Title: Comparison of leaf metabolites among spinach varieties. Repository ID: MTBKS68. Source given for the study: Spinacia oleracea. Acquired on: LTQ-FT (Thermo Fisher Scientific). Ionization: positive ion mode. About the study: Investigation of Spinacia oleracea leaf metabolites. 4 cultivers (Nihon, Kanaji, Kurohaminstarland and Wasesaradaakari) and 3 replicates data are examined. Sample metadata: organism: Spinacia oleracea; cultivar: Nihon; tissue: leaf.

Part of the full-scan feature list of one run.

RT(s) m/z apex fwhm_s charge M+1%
1870 244.191 2.5e4 8 - -
1870 198.185 6.4e3 21 - -
1872 415.197 1.1e4 23 - -
1874 969.144 2.6e4 41 - -
1876 807.789 2.6e4 48 3 105
1876 969.546 2.0e4 60 - -
1878 188.019 9.5e3 35 - -
1878 143.118 8.1e3 41 - -
1880 969.345 3.3e4 16 - -
1880 609.299 7.4e3 46 - -
1882 808.290 2.5e4 42 - -
1882 142.098 2.3e4 6 - -
1882 810.899 1.7e4 25 - -
1887 612.207 2.0e4 23 - -
1887 818.912 8.6e3 43 - -
1887 807.919 5.0e3 13 - -
1889 810.399 2.0e4 19 - -
1889 188.019 8.1e3 15 - -
1891 236.184 4.0e4 60 - -
1893 810.449 9.6e3 21 - -
1895 807.956 2.7e4 66 2 74
1895 1139.649 1.0e4 23 - -
1895 280.248 1.0e4 88 - -
1897 142.097 3.0e4 19 - -
1897 969.747 1.8e4 59 - -
1897 844.475 1.6e4 11 - -
1897 539.621 1.5e4 50 - -
1897 143.118 1.2e4 27 - -
1897 812.419 1.2e4 33 - -
1901 969.948 1.2e4 27 - -
1904 807.622 1.0e4 8 - -
1904 810.433 9.8e3 38 - -
1904 609.299 7.4e3 15 - -
1906 379.040 2.4e4 13 - -
1906 541.281 2.4e4 46 - -
1906 1012.966 1.5e4 33 - -
1906 249.206 1.4e4 41 - -
1906 1013.368 1.2e4 31 - -
1906 553.595 9.0e3 12 - -
1906 843.455 6.6e3 10 - -
